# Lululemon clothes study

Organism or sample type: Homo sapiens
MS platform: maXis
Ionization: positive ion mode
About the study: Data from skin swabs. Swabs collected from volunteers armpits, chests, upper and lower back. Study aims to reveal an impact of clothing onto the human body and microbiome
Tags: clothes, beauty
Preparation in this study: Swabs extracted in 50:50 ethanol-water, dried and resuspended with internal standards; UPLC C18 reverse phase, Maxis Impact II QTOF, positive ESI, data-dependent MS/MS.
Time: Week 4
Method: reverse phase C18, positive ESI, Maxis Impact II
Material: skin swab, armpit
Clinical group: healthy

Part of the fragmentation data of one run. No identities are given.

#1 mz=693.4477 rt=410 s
[175.0711: 2%, 243.0616: 2%, 247.0447: 2%, 305.0957: 2%, 347.2403: 2%, 356.1736: 2%, 356.2169: 8%, 356.7166: 7%, 357.2138: 5%, 357.7109: 3%, 358.2287: 2%, 397.7540: 2%, 423.1868: 2%, 442.2824: 2%, 483.3192: 2%, 539.2780: 5%, 540.2781: 2%, 543.2697: 2%, 597.3241: 4%, 599.3066: 3%, 618.7968: 2%, 693.4553: 100%]

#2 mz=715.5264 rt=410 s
[115.1101: 67%, 115.1515: 11%, 117.0922: 14%, 173.1528: 100%, 174.1571: 31%, 175.1341: 9%, 191.1648: 10%, 231.1936: 47%, 233.1719: 22%, 237.1095: 11%, 247.1976: 9%, 249.2055: 30%, 250.2100: 17%, 269.2430: 10%, 280.1344: 12%, 289.2374: 21%, 307.2492: 12%, 347.2394: 9%, 407.3024: 11%, 541.3961: 16%, 655.5012: 75%, 656.4951: 31%]

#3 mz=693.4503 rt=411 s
[115.1065: 2%, 174.0737: 2%, 242.1153: 3%, 249.0624: 3%, 289.0975: 2%, 289.1856: 2%, 299.1589: 3%, 356.2144: 11%, 356.7162: 7%, 357.2118: 5%, 357.7127: 5%, 358.7170: 2%, 368.1395: 2%, 423.1771: 2%, 481.2417: 2%, 524.2679: 2%, 539.2680: 6%, 541.2656: 4%, 543.2598: 3%, 597.3197: 2%, 599.3244: 2%, 693.4553: 100%]

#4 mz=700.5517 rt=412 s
[115.1115: 9%, 117.0863: 5%, 139.0327: 4%, 157.0444: 4%, 173.1529: 19%, 179.0686: 8%, 191.0313: 4%, 227.0795: 5%, 231.1944: 8%, 232.1218: 5%, 235.1098: 5%, 237.1104: 6%, 307.2034: 4%, 347.7262: 5%, 356.2108: 5%, 356.7109: 5%, 481.2291: 4%, 656.4689: 8%, 667.4316: 4%, 697.4548: 8%, 698.4550: 4%, 700.5555: 100%]

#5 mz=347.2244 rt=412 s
[115.0041: 4%, 145.0684: 2%, 173.0458: 5%, 173.0756: 2%, 174.0901: 4%, 184.1015: 2%, 191.0613: 2%, 203.1119: 19%, 209.0690: 3%, 229.0747: 2%, 231.0903: 4%, 231.1398: 2%, 232.0925: 4%, 232.1328: 14%, 249.1017: 3%, 261.1506: 3%, 289.1316: 4%, 290.1355: 3%, 307.1384: 11%, 318.2027: 3%, 329.1677: 2%, 347.2285: 100%]

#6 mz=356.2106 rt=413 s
[115.1131: 40%, 165.1630: 33%, 174.0713: 37%, 190.9993: 57%, 191.0241: 49%, 206.0354: 24%, 207.0135: 47%, 209.0292: 25%, 241.0446: 40%, 246.0639: 24%, 247.0476: 100%, 251.0571: 29%, 265.0594: 26%, 268.2930: 26%, 291.1093: 24%, 299.1593: 30%, 304.1122: 40%, 305.0985: 34%, 307.1061: 40%, 308.1180: 47%, 331.3070: 29%, 346.1947: 30%]

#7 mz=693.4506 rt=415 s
[115.0768: 8%, 115.1088: 7%, 193.9992: 8%, 249.0689: 10%, 253.2094: 7%, 263.1584: 10%, 305.1515: 7%, 319.2040: 10%, 337.1322: 8%, 365.1750: 8%, 469.3333: 8%, 539.2716: 8%, 557.4020: 8%, 570.6968: 9%, 591.8846: 8%, 645.8474: 9%, 660.4234: 8%, 660.9455: 9%, 672.3914: 9%, 674.2000: 9%, 691.4625: 24%, 693.4553: 100%]

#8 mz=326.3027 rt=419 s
[81.0695: 20%, 109.1017: 12%, 117.0696: 20%, 117.0890: 21%, 121.1314: 23%, 127.1081: 15%, 127.1260: 20%, 135.1109: 18%, 189.0024: 11%, 252.0786: 14%, 262.8628: 17%, 279.2278: 10%, 281.7927: 22%, 308.2545: 15%, 308.2930: 18%, 309.2798: 13%, 310.2963: 10%, 323.1360: 12%, 326.3013: 100%]

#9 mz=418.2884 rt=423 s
[81.0439: 14%, 87.0580: 12%, 99.0590: 7%, 99.0975: 37%, 100.1001: 7%, 101.1138: 10%, 115.0937: 16%, 117.1111: 60%, 157.1497: 100%, 158.1564: 12%, 159.1614: 8%, 175.1640: 63%, 176.1681: 19%, 215.2013: 10%, 233.2153: 23%, 234.2181: 18%, 273.2603: 7%, 291.2797: 12%, 313.2594: 7%, 331.3044: 11%, 349.3199: 7%, 367.3318: 9%]

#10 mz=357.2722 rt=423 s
[97.1226: 5%, 99.0979: 9%, 101.1139: 10%, 115.0988: 8%, 115.1313: 28%, 117.1121: 100%, 118.1158: 15%, 119.1183: 6%, 123.1382: 5%, 135.1217: 6%, 141.1172: 6%, 159.1639: 7%, 173.1816: 14%, 175.1619: 43%, 175.1885: 7%, 176.1620: 4%, 233.1879: 7%, 233.2124: 21%, 234.2185: 5%, 291.2645: 10%, 309.2809: 15%, 355.3387: 16%]

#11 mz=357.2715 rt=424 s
[77.0846: 7%, 99.1092: 13%, 101.1277: 8%, 115.1096: 11%, 115.1451: 28%, 116.1141: 6%, 116.1506: 6%, 117.1268: 100%, 118.1294: 20%, 135.1433: 9%, 157.1725: 6%, 173.2081: 16%, 175.1865: 62%, 204.2126: 5%, 233.2455: 34%, 234.2510: 7%, 251.2619: 9%, 291.2992: 5%, 292.3072: 7%, 307.3430: 5%, 309.3187: 7%, 310.3235: 6%]

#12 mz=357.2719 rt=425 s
[97.1225: 4%, 101.1176: 5%, 115.1001: 16%, 115.1366: 21%, 116.1410: 5%, 117.1169: 100%, 117.8770: 4%, 118.1199: 13%, 135.1308: 3%, 137.1323: 4%, 157.1588: 4%, 173.1906: 13%, 175.1326: 3%, 175.1707: 47%, 176.1719: 15%, 233.2268: 19%, 234.2274: 5%, 273.2579: 3%, 291.2781: 13%, 292.3125: 4%, 309.3072: 4%, 349.3373: 7%]

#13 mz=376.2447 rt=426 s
[173.0827: 26%, 174.1236: 30%, 185.0916: 25%, 203.1290: 30%, 203.1544: 64%, 205.1579: 25%, 229.1229: 34%, 231.1392: 41%, 232.1855: 23%, 249.1544: 41%, 261.7096: 43%, 263.1664: 28%, 267.1700: 31%, 271.1806: 26%, 289.1912: 40%, 305.2249: 26%, 307.2084: 100%, 347.2524: 75%, 347.8027: 27%, 348.2558: 45%, 365.2812: 25%, 376.2452: 25%]

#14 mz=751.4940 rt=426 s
[115.1323: 16%, 191.0598: 21%, 225.0839: 16%, 231.1028: 20%, 249.1172: 42%, 290.2254: 18%, 291.2340: 21%, 306.2000: 17%, 307.1801: 14%, 363.1944: 15%, 385.3190: 80%, 385.8184: 100%, 386.3207: 57%, 386.8165: 50%, 387.3189: 31%, 463.3193: 26%, 481.3388: 20%, 482.3317: 14%, 539.3995: 21%, 597.4429: 49%, 598.4519: 17%, 599.4503: 14%]

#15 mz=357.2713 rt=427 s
[99.0944: 7%, 115.0912: 9%, 115.1270: 38%, 116.1320: 5%, 117.1065: 100%, 118.1106: 10%, 135.1013: 3%, 135.1204: 12%, 136.1217: 3%, 145.1379: 3%, 157.1441: 3%, 159.1673: 3%, 173.1757: 7%, 175.1557: 75%, 176.1609: 7%, 233.2050: 23%, 234.2097: 4%, 251.2151: 7%, 291.2571: 14%, 292.2520: 4%, 309.2667: 5%, 349.3061: 4%]

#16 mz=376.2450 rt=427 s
[116.1283: 30%, 125.0676: 29%, 173.0725: 30%, 174.1131: 85%, 191.0856: 44%, 203.1395: 100%, 204.1429: 20%, 215.0467: 21%, 231.1181: 67%, 232.1639: 66%, 233.1703: 22%, 249.1310: 35%, 261.1912: 26%, 267.1518: 20%, 271.1562: 30%, 289.1675: 43%, 290.1968: 25%, 303.1942: 26%, 329.2061: 39%, 347.1830: 20%, 347.2240: 78%, 347.7624: 25%]

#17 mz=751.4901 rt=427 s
[174.1021: 20%, 247.0762: 24%, 307.1439: 54%, 347.1882: 21%, 367.2213: 22%, 385.0130: 22%, 385.2854: 77%, 385.3374: 19%, 385.7950: 49%, 386.2859: 100%, 386.3167: 19%, 386.7837: 63%, 388.2957: 21%, 394.2829: 25%, 481.3008: 20%, 539.3408: 21%, 578.7070: 19%, 593.3730: 19%, 597.3940: 28%, 600.3957: 19%, 655.4589: 23%, 657.4431: 27%]

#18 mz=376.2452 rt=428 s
[115.1139: 18%, 173.0569: 21%, 173.1606: 28%, 174.1001: 19%, 191.0694: 16%, 203.1207: 100%, 209.0847: 28%, 223.1369: 16%, 230.0882: 16%, 231.0996: 43%, 231.1478: 19%, 232.1429: 62%, 247.0990: 17%, 249.1113: 100%, 252.1673: 17%, 261.1716: 18%, 289.1449: 27%, 307.1586: 45%, 308.1603: 17%, 347.1888: 87%, 348.1877: 20%, 368.2716: 18%]

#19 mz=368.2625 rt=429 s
[82.0356: 26%, 115.1166: 57%, 117.0961: 78%, 119.1008: 28%, 135.1034: 39%, 149.0330: 23%, 158.1292: 24%, 173.1239: 26%, 173.1616: 100%, 175.1401: 61%, 214.1587: 24%, 225.1972: 23%, 231.2049: 35%, 233.1410: 26%, 233.1845: 36%, 268.2690: 27%, 271.7936: 22%, 289.2531: 21%, 309.2490: 48%, 311.2347: 22%, 324.3396: 23%, 368.2637: 28%]

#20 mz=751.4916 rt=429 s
[157.1315: 60%, 191.0208: 40%, 219.1153: 43%, 233.1227: 49%, 247.0633: 38%, 251.0576: 38%, 252.0558: 42%, 299.6758: 46%, 311.0974: 38%, 376.2610: 40%, 384.4132: 60%, 385.2510: 100%, 385.7380: 55%, 386.2561: 89%, 386.6577: 45%, 387.2489: 49%, 481.2449: 43%, 526.2912: 37%, 539.2922: 43%, 655.3835: 60%, 657.3701: 46%, 742.5330: 62%]

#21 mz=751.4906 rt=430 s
[125.0939: 5%, 135.0816: 7%, 217.1942: 5%, 231.1741: 7%, 247.1309: 6%, 273.1628: 8%, 305.0722: 5%, 314.7551: 5%, 374.9022: 5%, 470.3315: 5%, 517.0404: 5%, 600.0291: 10%, 609.0287: 5%, 659.1614: 8%, 689.4792: 7%, 692.1749: 6%, 695.3903: 5%, 747.4875: 5%, 749.4586: 11%, 749.5349: 5%, 749.6358: 5%, 751.4974: 100%]

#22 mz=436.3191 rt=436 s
[81.0679: 4%, 99.0803: 38%, 100.0845: 6%, 101.0950: 8%, 115.0750: 24%, 116.0800: 4%, 117.0905: 100%, 118.0953: 9%, 135.1005: 6%, 157.1233: 33%, 158.1277: 5%, 159.1380: 5%, 166.1258: 4%, 175.1331: 62%, 176.1357: 4%, 231.1602: 5%, 233.1761: 30%, 291.2176: 13%, 309.2307: 5%, 349.2607: 6%, 350.2586: 5%, 367.2703: 6%]

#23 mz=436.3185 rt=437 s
[87.0484: 7%, 99.0794: 29%, 101.0932: 13%, 115.0756: 45%, 117.0904: 91%, 118.0927: 13%, 133.0845: 7%, 135.0996: 13%, 157.1219: 60%, 175.1330: 100%, 176.1378: 12%, 197.0566: 7%, 233.1726: 45%, 234.1840: 14%, 235.1833: 8%, 239.1097: 8%, 239.1489: 17%, 291.2194: 26%, 309.2324: 11%, 349.2520: 11%, 350.2524: 10%, 367.2668: 10%]

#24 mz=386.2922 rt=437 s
[87.0457: 3%, 99.0805: 6%, 101.0963: 6%, 115.0734: 10%, 115.0935: 5%, 115.1123: 26%, 116.1154: 5%, 117.0905: 100%, 118.0938: 8%, 119.0975: 4%, 157.1220: 4%, 173.1535: 15%, 175.1345: 45%, 176.1358: 8%, 177.1375: 4%, 233.1754: 24%, 251.1817: 5%, 291.2175: 13%, 309.2282: 4%, 349.2542: 5%, 367.2710: 13%, 368.2683: 3%]

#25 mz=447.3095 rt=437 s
[81.0324: 15%, 99.0799: 59%, 100.0853: 12%, 101.0954: 20%, 115.0774: 22%, 115.1343: 10%, 117.0915: 93%, 157.1228: 71%, 158.1252: 11%, 173.1239: 8%, 175.1322: 100%, 175.1738: 8%, 176.1351: 14%, 215.1669: 13%, 233.1426: 11%, 233.1749: 42%, 251.1851: 18%, 273.2088: 16%, 291.2166: 19%, 295.1829: 9%, 371.2438: 8%, 425.2405: 9%]

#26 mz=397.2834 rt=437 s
[81.0323: 9%, 99.0799: 8%, 101.0951: 5%, 115.0754: 11%, 115.1119: 53%, 116.1158: 8%, 117.0912: 100%, 118.0954: 10%, 135.1006: 7%, 173.1530: 45%, 174.1554: 6%, 175.1315: 61%, 176.1370: 5%, 231.1947: 9%, 233.1742: 31%, 234.1791: 9%, 251.1867: 6%, 291.2155: 12%, 292.2214: 6%, 309.2287: 8%, 311.2216: 6%, 349.2578: 8%]

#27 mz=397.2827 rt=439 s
[81.0309: 5%, 99.0797: 3%, 101.0947: 4%, 115.0749: 8%, 115.1114: 38%, 117.0912: 100%, 118.0960: 10%, 135.1026: 3%, 145.1211: 2%, 173.1543: 30%, 174.1569: 4%, 175.1331: 53%, 176.1360: 7%, 233.1749: 34%, 234.1778: 6%, 251.1835: 3%, 291.2178: 16%, 292.2193: 3%, 309.2278: 4%, 349.2557: 8%, 350.2598: 3%, 367.2734: 3%]

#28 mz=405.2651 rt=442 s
[115.1097: 14%, 115.1301: 9%, 117.0924: 9%, 119.1019: 10%, 165.0886: 8%, 171.1359: 37%, 172.1429: 11%, 173.0506: 16%, 173.1514: 14%, 174.0843: 8%, 191.0663: 16%, 203.1069: 11%, 223.1238: 9%, 232.1354: 10%, 249.1016: 15%, 289.1295: 13%, 289.6973: 10%, 290.1719: 9%, 307.1373: 9%, 330.1804: 9%, 347.1644: 17%, 405.2670: 100%]

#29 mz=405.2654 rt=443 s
[81.0356: 6%, 117.0939: 8%, 171.1367: 21%, 172.1435: 10%, 173.1498: 9%, 174.0897: 8%, 185.1296: 7%, 203.1095: 22%, 205.1130: 8%, 222.1373: 6%, 231.0883: 12%, 232.1332: 14%, 247.0675: 7%, 249.1016: 16%, 261.1543: 8%, 289.1335: 12%, 291.1839: 8%, 347.1771: 9%, 376.2480: 7%, 377.2413: 8%, 391.3449: 8%, 405.2682: 100%]

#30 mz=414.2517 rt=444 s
[89.0590: 39%, 115.1128: 54%, 173.1552: 40%, 189.0069: 43%, 190.9998: 40%, 199.0293: 42%, 209.0261: 45%, 209.0560: 41%, 233.1179: 47%, 246.0778: 41%, 247.0431: 46%, 247.0734: 37%, 249.0381: 55%, 249.0669: 64%, 261.1448: 40%, 265.0469: 40%, 291.1190: 37%, 302.0937: 37%, 304.1115: 43%, 349.1274: 45%, 412.4226: 55%, 414.2553: 100%]

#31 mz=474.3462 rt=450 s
[81.0313: 20%, 81.0715: 10%, 99.0804: 36%, 100.0856: 10%, 101.0970: 14%, 115.0750: 29%, 117.0906: 79%, 135.1038: 11%, 157.1210: 55%, 158.1245: 21%, 163.1471: 11%, 175.1348: 100%, 176.1406: 24%, 177.1439: 17%, 233.1766: 79%, 234.1781: 13%, 235.1790: 13%, 291.2124: 36%, 349.2563: 27%, 371.2351: 11%, 389.2525: 10%, 407.2787: 11%]

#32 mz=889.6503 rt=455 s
[101.0921: 11%, 115.1120: 32%, 116.1141: 17%, 117.0893: 17%, 173.1525: 100%, 174.1565: 25%, 175.1295: 16%, 191.1656: 12%, 231.1938: 62%, 232.1994: 19%, 249.2085: 16%, 289.1973: 15%, 289.2381: 21%, 347.2802: 26%, 365.2854: 21%, 423.3280: 14%, 465.3400: 11%, 481.3668: 12%, 829.5446: 15%, 829.6289: 46%, 830.6284: 37%, 887.6677: 17%]

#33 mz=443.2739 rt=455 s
[99.0819: 30%, 115.1124: 31%, 135.0995: 21%, 173.1496: 23%, 191.0214: 43%, 204.0617: 19%, 207.0035: 25%, 224.0138: 23%, 235.8748: 19%, 247.0461: 21%, 249.0613: 71%, 251.0598: 26%, 253.0378: 19%, 261.1449: 21%, 305.0882: 30%, 309.0980: 27%, 309.2206: 20%, 347.1543: 18%, 423.1870: 20%, 425.1839: 19%, 441.7709: 30%, 443.2739: 100%]

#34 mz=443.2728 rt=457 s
[115.1093: 63%, 116.1149: 21%, 133.0839: 21%, 189.0062: 56%, 190.9972: 23%, 193.0110: 28%, 205.0014: 23%, 207.0175: 32%, 211.0255: 34%, 231.0548: 43%, 250.0523: 23%, 251.0237: 29%, 262.0724: 26%, 263.1147: 29%, 305.1506: 28%, 307.0992: 40%, 365.1419: 24%, 420.1015: 21%, 423.1880: 39%, 425.2043: 26%, 441.4274: 23%, 443.2761: 100%]

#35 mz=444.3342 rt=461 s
[99.0807: 3%, 101.0964: 6%, 108.0885: 4%, 115.0760: 12%, 115.1117: 44%, 116.1148: 4%, 117.0908: 100%, 118.0962: 6%, 135.1047: 5%, 157.1248: 4%, 159.1360: 3%, 173.1525: 27%, 174.1548: 6%, 175.1328: 75%, 176.1367: 7%, 231.1954: 4%, 233.1759: 31%, 234.1784: 5%, 291.2167: 10%, 292.2218: 4%, 349.2613: 4%, 425.3110: 3%]

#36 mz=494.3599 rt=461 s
[99.0794: 56%, 100.0824: 6%, 101.0976: 17%, 115.0749: 34%, 117.0905: 100%, 118.0953: 14%, 157.1208: 60%, 173.1552: 7%, 175.1321: 67%, 176.1333: 7%, 177.1089: 6%, 215.1261: 6%, 215.1770: 6%, 231.1619: 7%, 233.1737: 53%, 234.1779: 10%, 251.1961: 6%, 291.2137: 13%, 349.2624: 13%, 367.2752: 6%, 407.3011: 7%, 465.3452: 7%]

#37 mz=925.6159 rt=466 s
[115.1135: 3%, 116.1149: 3%, 247.0489: 2%, 251.0586: 3%, 262.0628: 3%, 309.1225: 3%, 363.1864: 3%, 425.1825: 4%, 461.4061: 3%, 472.2143: 3%, 472.3022: 6%, 472.4537: 2%, 472.8030: 7%, 473.2924: 11%, 473.8085: 4%, 474.2764: 4%, 504.9555: 3%, 597.3015: 9%, 656.3618: 4%, 922.0306: 5%, 923.0710: 3%, 925.6238: 100%]

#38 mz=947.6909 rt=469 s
[101.0941: 24%, 115.1126: 73%, 117.0920: 25%, 159.1396: 21%, 173.1530: 100%, 174.1563: 26%, 175.1308: 31%, 191.1661: 22%, 231.1936: 71%, 233.1791: 28%, 249.2151: 45%, 289.2377: 22%, 291.2155: 24%, 307.2498: 29%, 347.2805: 21%, 365.2901: 21%, 405.3239: 19%, 501.3328: 17%, 887.6614: 50%, 888.6690: 26%, 889.6728: 34%, 945.5815: 26%]

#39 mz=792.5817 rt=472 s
[99.0801: 4%, 101.0964: 6%, 115.0754: 11%, 115.1119: 51%, 116.1153: 4%, 117.0908: 61%, 118.0946: 5%, 159.1376: 4%, 173.1205: 4%, 173.1532: 100%, 174.1574: 10%, 175.1327: 45%, 176.1363: 6%, 231.1947: 21%, 233.1747: 32%, 234.1787: 6%, 291.2169: 17%, 349.2595: 9%, 367.2686: 4%, 407.2995: 12%, 465.3413: 4%, 581.4252: 5%]

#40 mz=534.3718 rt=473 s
[81.0307: 7%, 99.0801: 58%, 101.0965: 14%, 115.0755: 16%, 117.0905: 100%, 118.0967: 6%, 157.1219: 68%, 158.1239: 7%, 159.1376: 9%, 175.1324: 76%, 176.1363: 6%, 177.1490: 6%, 206.1456: 6%, 215.1624: 21%, 216.1643: 8%, 233.1741: 75%, 234.1770: 8%, 291.2154: 17%, 349.2592: 11%, 407.2999: 10%, 465.3367: 7%, 483.3500: 6%]

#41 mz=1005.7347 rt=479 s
[115.0765: 13%, 115.1101: 19%, 117.0899: 13%, 173.1536: 100%, 174.1513: 19%, 175.1309: 13%, 191.1568: 13%, 192.0262: 15%, 231.1957: 54%, 233.1745: 17%, 249.2094: 14%, 289.2451: 34%, 307.2438: 26%, 308.2502: 13%, 309.2276: 15%, 347.2719: 18%, 367.2682: 13%, 523.3834: 15%, 524.4318: 13%, 945.7020: 48%, 946.7103: 38%, 947.7208: 13%]

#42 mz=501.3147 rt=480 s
[97.0997: 31%, 115.0082: 17%, 115.1137: 36%, 159.9930: 18%, 173.1478: 17%, 175.1342: 34%, 183.0785: 19%, 191.0191: 33%, 203.0871: 21%, 224.0168: 18%, 244.0543: 19%, 247.0484: 44%, 249.0441: 36%, 251.0533: 18%, 262.0698: 17%, 347.1195: 19%, 360.1379: 18%, 365.1454: 18%, 365.1780: 23%, 366.1491: 23%, 481.2268: 20%, 501.3130: 100%]

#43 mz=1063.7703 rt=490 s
[102.0898: 15%, 115.1115: 44%, 117.0899: 34%, 157.1281: 16%, 173.1232: 13%, 173.1526: 100%, 175.1578: 13%, 189.1505: 22%, 191.1651: 19%, 215.1612: 21%, 217.1903: 14%, 231.1904: 90%, 249.2054: 41%, 250.2044: 17%, 290.2431: 18%, 291.2163: 17%, 379.0417: 16%, 423.3272: 13%, 425.3099: 16%, 481.3722: 13%, 1003.7567: 37%, 1004.7508: 44%]

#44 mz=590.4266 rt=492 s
[97.0644: 9%, 99.0802: 60%, 101.0941: 7%, 115.0750: 11%, 117.0905: 88%, 118.0930: 8%, 157.1215: 100%, 158.1274: 7%, 159.1374: 8%, 175.1319: 68%, 176.1358: 10%, 206.1447: 10%, 215.1641: 16%, 216.1689: 7%, 233.1739: 41%, 234.1798: 17%, 273.2045: 12%, 291.2177: 13%, 292.2188: 5%, 349.2529: 10%, 407.3008: 7%, 408.2888: 6%]

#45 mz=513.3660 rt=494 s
[81.0310: 10%, 99.0808: 4%, 101.0965: 12%, 115.0755: 14%, 115.1116: 65%, 117.0910: 100%, 118.0940: 8%, 159.1372: 7%, 173.1529: 69%, 174.1578: 11%, 175.1325: 55%, 176.1361: 9%, 214.1530: 5%, 231.1952: 13%, 232.2004: 5%, 233.1748: 44%, 234.1797: 7%, 291.2138: 14%, 349.2594: 12%, 369.2599: 5%, 371.2382: 6%, 407.3009: 6%]

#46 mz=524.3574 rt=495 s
[99.0502: 13%, 115.1118: 32%, 117.0913: 28%, 140.0748: 3%, 160.1416: 16%, 173.1290: 15%, 173.1562: 17%, 174.1472: 10%, 185.1403: 18%, 231.1912: 18%, 231.2215: 12%, 232.1989: 12%, 233.1728: 12%, 280.2140: 19%, 309.2277: 14%, 371.2389: 16%, 389.2522: 13%, 522.3589: 14%, 522.6002: 12%, 524.3562: 100%]

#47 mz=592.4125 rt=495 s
[99.0804: 100%, 115.0753: 39%, 117.0908: 74%, 118.0904: 24%, 157.1217: 58%, 158.1304: 29%, 166.1290: 27%, 173.1133: 28%, 174.1104: 20%, 175.1317: 94%, 176.1389: 24%, 191.1249: 20%, 193.1261: 20%, 215.1547: 23%, 233.1748: 53%, 233.2167: 22%, 235.1719: 26%, 367.2662: 35%, 372.2294: 22%, 409.3186: 26%, 466.3602: 23%, 570.8232: 21%]

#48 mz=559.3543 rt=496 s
[115.1124: 13%, 117.0915: 13%, 174.0763: 25%, 175.1684: 17%, 188.9834: 13%, 189.0026: 16%, 193.0127: 12%, 203.0900: 12%, 207.0053: 17%, 208.0065: 16%, 209.0323: 18%, 232.0581: 16%, 233.1708: 19%, 234.1743: 15%, 252.0536: 16%, 305.0847: 13%, 305.0933: 20%, 306.0925: 15%, 322.2063: 20%, 365.1440: 13%, 557.8524: 14%, 559.3591: 100%]

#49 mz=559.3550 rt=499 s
[115.1109: 39%, 117.0889: 36%, 173.1526: 36%, 174.1104: 18%, 174.1604: 20%, 175.1331: 50%, 177.1402: 19%, 189.0053: 18%, 204.0902: 18%, 209.0417: 39%, 231.0520: 19%, 231.1549: 19%, 231.1943: 18%, 233.1761: 24%, 246.0572: 18%, 247.0531: 22%, 255.0566: 18%, 291.1055: 34%, 307.1052: 22%, 347.1396: 25%, 363.1146: 18%, 559.3544: 100%]

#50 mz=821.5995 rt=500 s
[99.0819: 9%, 115.0573: 7%, 115.0735: 12%, 115.1107: 21%, 117.0908: 60%, 157.1207: 9%, 159.1383: 13%, 173.1530: 100%, 175.1322: 32%, 191.1625: 7%, 231.1945: 13%, 232.1961: 7%, 233.1741: 28%, 249.2046: 10%, 270.2042: 7%, 291.2124: 23%, 292.2176: 9%, 349.2609: 12%, 407.2965: 9%, 425.3120: 7%, 467.3586: 7%, 523.3821: 7%]

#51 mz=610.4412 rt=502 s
[99.0651: 18%, 99.0803: 30%, 101.0951: 27%, 115.0738: 17%, 117.0568: 14%, 117.0891: 100%, 135.1018: 30%, 157.1206: 54%, 157.1792: 16%, 159.1416: 16%, 175.1346: 93%, 178.1355: 13%, 215.1636: 21%, 216.1644: 16%, 231.1670: 13%, 234.1713: 13%, 235.1750: 13%, 249.1690: 13%, 291.2136: 30%, 293.2194: 15%, 369.2921: 18%, 465.3588: 16%]

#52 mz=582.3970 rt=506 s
[81.0230: 19%, 114.9911: 19%, 115.1107: 91%, 116.1142: 25%, 117.0978: 20%, 159.1201: 17%, 173.1528: 23%, 175.1313: 26%, 185.1333: 26%, 191.1669: 20%, 214.1605: 19%, 231.2006: 16%, 232.2020: 16%, 313.1941: 20%, 347.2918: 24%, 427.3948: 16%, 429.2784: 18%, 459.2913: 20%, 563.4780: 16%, 579.3872: 18%, 580.3847: 20%, 582.4000: 100%]

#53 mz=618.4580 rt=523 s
[87.0457: 7%, 99.0781: 7%, 101.0955: 17%, 115.0753: 10%, 115.1110: 37%, 116.1146: 8%, 117.0912: 100%, 159.1371: 11%, 173.1237: 6%, 173.1546: 51%, 174.1532: 7%, 175.1323: 46%, 176.1350: 7%, 231.1668: 4%, 231.1959: 16%, 232.1998: 5%, 233.1740: 40%, 234.1803: 8%, 291.2168: 18%, 349.2549: 7%, 350.2596: 4%, 407.3005: 8%]

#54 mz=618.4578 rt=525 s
[99.0793: 6%, 101.0965: 12%, 115.0744: 13%, 115.1120: 75%, 116.1150: 5%, 117.0907: 100%, 118.0923: 6%, 135.0999: 5%, 159.1374: 9%, 173.1532: 70%, 174.1578: 11%, 175.1326: 75%, 176.1349: 5%, 177.1472: 5%, 191.1638: 5%, 231.1935: 12%, 233.1743: 52%, 234.1792: 9%, 291.2159: 24%, 349.2597: 13%, 407.2943: 5%, 425.3075: 5%]

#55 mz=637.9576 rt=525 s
[115.1094: 62%, 117.0895: 43%, 117.1150: 45%, 159.1378: 48%, 173.1527: 95%, 174.1587: 100%, 175.1131: 48%, 175.1380: 83%, 177.1502: 59%, 231.1901: 91%, 232.1826: 52%, 233.1711: 67%, 251.1724: 64%, 272.2048: 57%, 289.2334: 69%, 292.2109: 47%, 307.2501: 45%, 313.2029: 59%, 371.2427: 53%, 407.2866: 48%, 523.3975: 50%, 637.9515: 47%]

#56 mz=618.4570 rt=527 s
[101.0971: 8%, 115.0750: 9%, 115.1120: 48%, 116.1133: 6%, 117.0910: 100%, 117.1154: 4%, 118.0929: 7%, 135.1041: 4%, 157.1190: 4%, 159.1338: 6%, 173.1521: 50%, 174.1557: 11%, 175.1324: 45%, 176.1336: 4%, 231.1968: 13%, 233.1739: 31%, 234.1740: 7%, 291.2163: 9%, 349.2558: 10%, 367.2686: 6%, 407.2952: 4%, 465.3416: 4%]

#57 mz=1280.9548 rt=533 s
[115.1117: 30%, 117.0892: 23%, 159.1353: 31%, 173.1517: 24%, 174.1578: 31%, 175.1237: 18%, 217.1787: 17%, 231.1911: 21%, 247.1958: 23%, 291.2144: 17%, 305.2346: 25%, 306.2375: 29%, 307.8951: 25%, 579.4162: 23%, 646.4387: 28%, 648.9120: 26%, 666.9741: 27%, 1119.6643: 16%, 1275.8041: 17%, 1276.8353: 36%, 1277.9144: 23%, 1280.9709: 100%]

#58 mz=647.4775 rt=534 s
[101.0956: 17%, 115.0755: 11%, 115.1115: 63%, 116.1173: 10%, 117.0908: 100%, 118.0928: 10%, 133.0837: 6%, 135.1026: 9%, 159.1376: 11%, 173.1529: 65%, 174.1553: 13%, 175.1319: 81%, 176.1327: 7%, 177.1366: 5%, 231.1945: 13%, 233.1741: 49%, 234.1762: 9%, 274.2095: 6%, 291.2168: 35%, 309.2296: 6%, 349.2572: 9%, 407.2973: 6%]

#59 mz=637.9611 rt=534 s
[115.1120: 100%, 117.0935: 38%, 173.1549: 80%, 174.1552: 30%, 175.1290: 45%, 189.1506: 38%, 192.2223: 33%, 214.1512: 57%, 231.1944: 58%, 330.2454: 45%, 369.2502: 42%, 371.2313: 35%, 428.3177: 40%, 429.2745: 35%, 439.9565: 27%, 489.3091: 48%, 505.3320: 43%, 543.3947: 32%, 563.3600: 42%, 583.7482: 32%, 626.9722: 40%, 637.9667: 55%]

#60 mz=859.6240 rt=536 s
[115.1116: 57%, 116.1151: 21%, 117.0756: 27%, 117.0906: 63%, 173.1531: 100%, 174.1658: 21%, 175.1333: 35%, 176.1310: 28%, 191.1525: 29%, 233.1722: 46%, 233.2003: 21%, 249.2068: 21%, 251.1787: 21%, 269.7233: 24%, 290.2500: 22%, 291.2136: 41%, 309.2349: 23%, 408.2478: 25%, 464.3629: 24%, 466.2444: 21%, 523.4158: 22%, 543.4689: 22%]

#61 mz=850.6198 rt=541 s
[101.0963: 34%, 102.1019: 17%, 115.0739: 31%, 115.1123: 73%, 117.0908: 67%, 118.1004: 18%, 157.1229: 24%, 173.1529: 100%, 174.1557: 30%, 175.1294: 34%, 191.1746: 19%, 231.1940: 31%, 233.1741: 41%, 234.1763: 20%, 289.2263: 20%, 291.2178: 44%, 307.2210: 17%, 349.2612: 38%, 368.2636: 18%, 483.3452: 21%, 523.3976: 23%, 699.5270: 21%]

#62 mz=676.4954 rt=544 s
[101.0959: 7%, 115.0739: 7%, 115.1112: 58%, 116.1149: 17%, 117.0911: 100%, 157.1217: 16%, 159.1403: 15%, 173.1532: 84%, 174.1211: 9%, 175.1323: 64%, 176.1343: 20%, 231.1658: 8%, 231.1944: 24%, 233.1743: 51%, 234.1772: 11%, 251.1851: 9%, 291.2144: 35%, 349.2576: 11%, 367.2711: 11%, 408.3031: 9%, 425.3060: 11%, 465.3400: 8%]

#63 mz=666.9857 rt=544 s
[101.0963: 47%, 115.1126: 96%, 117.0935: 45%, 157.1169: 53%, 173.1517: 100%, 174.1526: 53%, 193.1622: 41%, 231.1975: 47%, 249.1975: 47%, 310.2373: 35%, 602.4246: 71%, 666.9776: 47%]
